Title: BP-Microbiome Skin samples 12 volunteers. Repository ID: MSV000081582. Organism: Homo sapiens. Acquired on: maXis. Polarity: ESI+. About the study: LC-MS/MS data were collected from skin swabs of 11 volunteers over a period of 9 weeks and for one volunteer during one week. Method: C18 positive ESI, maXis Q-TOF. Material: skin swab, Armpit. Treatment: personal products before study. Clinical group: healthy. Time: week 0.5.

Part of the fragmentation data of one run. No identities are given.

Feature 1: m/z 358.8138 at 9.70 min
S [over 40%]: [357.2340	190.9037	163.0780	239.9498	216.9296	242.8500	217.0497]
M [10 to 40%]: [225.8801	184.8862	221.9268	147.0255	315.6878]

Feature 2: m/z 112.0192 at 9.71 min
S [over 40%]: [109.0210	110.0113]

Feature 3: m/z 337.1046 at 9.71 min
S [over 40%]: [268.1030	335.1728	135.0006	226.9418	229.2476	184.8861	227.9732	319.2047	190.9027]
M [10 to 40%]: [321.3179]

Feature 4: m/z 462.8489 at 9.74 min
S [over 40%]: [226.9527	158.9623]
M [10 to 40%]: [270.9809	352.8168	206.9622	283.8636	431.2183	177.0135	392.7745	445.4227	395.9367	90.9792	200.9521	232.8914	265.1840	252.8954	460.4585	447.3713	299.9064	91.9807	239.2259	362.7549	250.8605	326.8678	133.1289]

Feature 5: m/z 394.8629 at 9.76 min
S [over 40%]: [226.9496	158.9648	90.9769	282.8195	176.9790	182.8907	105.0698]
M [10 to 40%]: [135.0002	310.8313	348.7843	249.1348	347.2267	294.8532	346.7861	203.1222	393.2243	214.1097	264.9639	159.1638	220.8464	227.7445	364.7794	377.3277	159.8618	226.9831]
W [up to 10%]: [321.3313]

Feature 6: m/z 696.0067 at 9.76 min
S [over 40%]: [173.1549	184.8898	233.1705	232.9793	353.9303	110.0068	115.1067	190.9025	277.2044	301.2159	117.0916	191.9115	284.8189	531.3273	158.9647	342.7700	257.1111	447.7162	594.6450	679.4495	685.4944	691.3729	598.9332	159.1386	652.7406	562.4677	524.3349	686.0203]

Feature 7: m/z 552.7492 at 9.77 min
S [over 40%]: [550.6179	539.5474	395.9998	90.9785	300.8496	419.3989	295.1093	132.9798]
M [10 to 40%]: [213.9236	218.9097	148.9379	319.0511	284.8122	357.2178	349.7949	461.3290	216.9208	80.9433	310.9154	449.2993	428.8025	324.1240	342.7700	358.8729	271.9405	403.7476	422.7153	550.5374]

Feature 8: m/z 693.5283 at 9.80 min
S [over 40%]: [115.1102	117.0893	693.5228	603.4136	301.7204]
M [10 to 40%]: [446.7122	290.2397	322.8624	651.5081	269.7425	174.1669	685.0377	272.6988	301.2096	216.9146	299.7416	359.8609	211.9918	503.3466	425.3085	540.4030	463.3516	173.1551	270.8929	330.2308	483.8438	646.6055	231.2066]

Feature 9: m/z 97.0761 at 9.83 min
S [over 40%]: [93.4645	97.0773]

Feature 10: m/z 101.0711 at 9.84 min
S [over 40%]: [101.0708]
M [10 to 40%]: [101.1281]

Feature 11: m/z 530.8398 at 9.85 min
S [over 40%]: [226.9496]
M [10 to 40%]: [322.0846	266.7279	158.9647	90.9775	196.8649	298.8031	243.9416	482.7431	491.7033	358.8175	460.7584	483.7919	416.9245	198.8671	325.7950	413.0287	397.7475	361.7758	294.9361	395.0522	161.1265	184.8889	296.8613	265.9136	218.9280	260.9512	227.9522]

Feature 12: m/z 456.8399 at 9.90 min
S [over 40%]: [185.8849	288.8328	388.8494	148.9868	455.1767	150.9319	190.8944	252.8739	352.8064	258.8712	455.2742	320.8619	203.8969	184.8882	216.9324	443.1903]
M [10 to 40%]: [344.7908	226.9508	263.2620	266.0108]

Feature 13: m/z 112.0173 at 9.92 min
S [over 40%]: [98.0077	110.0153	100.0124	89.0005	94.0649	99.0081	88.0018]

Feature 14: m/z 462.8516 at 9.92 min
S [over 40%]: [158.9659	90.9787	226.9526	98.9863	243.9412	325.0520]
M [10 to 40%]: [447.1029	240.2665	326.8717	268.9593	227.0073	419.9084	329.8977	286.8324	447.3918	294.9424	270.3173	326.8969	430.9174	461.3039	338.3351]
W [up to 10%]: [256.9552	426.0288]

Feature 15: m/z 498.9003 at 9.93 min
S [over 40%]: [226.9523	158.9643]
M [10 to 40%]: [497.3832	362.9337	216.9379	294.9398	362.9975	227.9530	90.9829	353.2728	453.8156	332.0822	495.2618	352.7984	89.0587	156.9547	184.8831	332.8470	421.7762]
W [up to 10%]: [478.1408	430.9669	479.8725	318.8740	386.8561	320.8543	485.3445	388.8567	158.9885]

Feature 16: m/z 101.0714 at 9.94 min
S [over 40%]: [101.0704]
M [10 to 40%]: [100.0035]
W [up to 10%]: [101.4020]

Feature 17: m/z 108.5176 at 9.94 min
S [over 40%]: [100.5111]

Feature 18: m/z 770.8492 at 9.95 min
S [over 40%]: [226.9534	158.9634]
M [10 to 40%]: [430.9147	87.0459	288.9169	498.6032	157.1216	701.1302	373.9491	264.8962	368.8538	363.9261	432.8343	568.8179	140.0686	658.5085	597.7279	634.8930	365.9426	380.8814	143.1058	362.8347	495.8282	679.4451	613.7610	314.9423	578.8276	382.8315]

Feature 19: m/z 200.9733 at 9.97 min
S [over 40%]: [200.9730	155.9780]
M [10 to 40%]: [114.9550	123.0691	137.9678	102.1400	159.9676	160.9850	98.9626	153.9630	174.9883	141.9379	176.9812	139.9816	116.9710	125.9863	116.9964	128.9466	179.9793	143.9561	156.9814	184.9824	180.0070	126.9677	114.9827	177.9526	132.9663	119.9596]

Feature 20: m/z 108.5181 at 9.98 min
S [over 40%]: [88.0242	98.0137	97.0087]
M [10 to 40%]: [107.0179	87.0037	79.0198	106.0153	99.0160	89.0061	97.0305	91.8861	96.0075	100.0095	74.9388	90.9465	98.9784]

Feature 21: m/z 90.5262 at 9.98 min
S [over 40%]: [88.0227]
M [10 to 40%]: [79.0179	80.0339	80.9291]

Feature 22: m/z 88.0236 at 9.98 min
S [over 40%]: [88.0223	77.9999	78.9968	79.0192]

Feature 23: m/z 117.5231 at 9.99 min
S [over 40%]: [100.0222	97.0086	97.0262	108.9586	98.0136	98.9608	99.9469	94.9461]
M [10 to 40%]: [100.9561	82.0093	115.9568]

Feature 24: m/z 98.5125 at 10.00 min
S [over 40%]: [87.0042	96.0096]
M [10 to 40%]: [88.0237	79.0181	97.0107]
W [up to 10%]: [77.9985	86.0070	90.0123	76.9989	78.9332	89.0061	86.9383	88.0055	78.9968	95.0098]

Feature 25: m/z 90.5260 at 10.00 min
S [over 40%]: [88.0232	87.0042]
M [10 to 40%]: [79.0162	89.0192	88.0055]
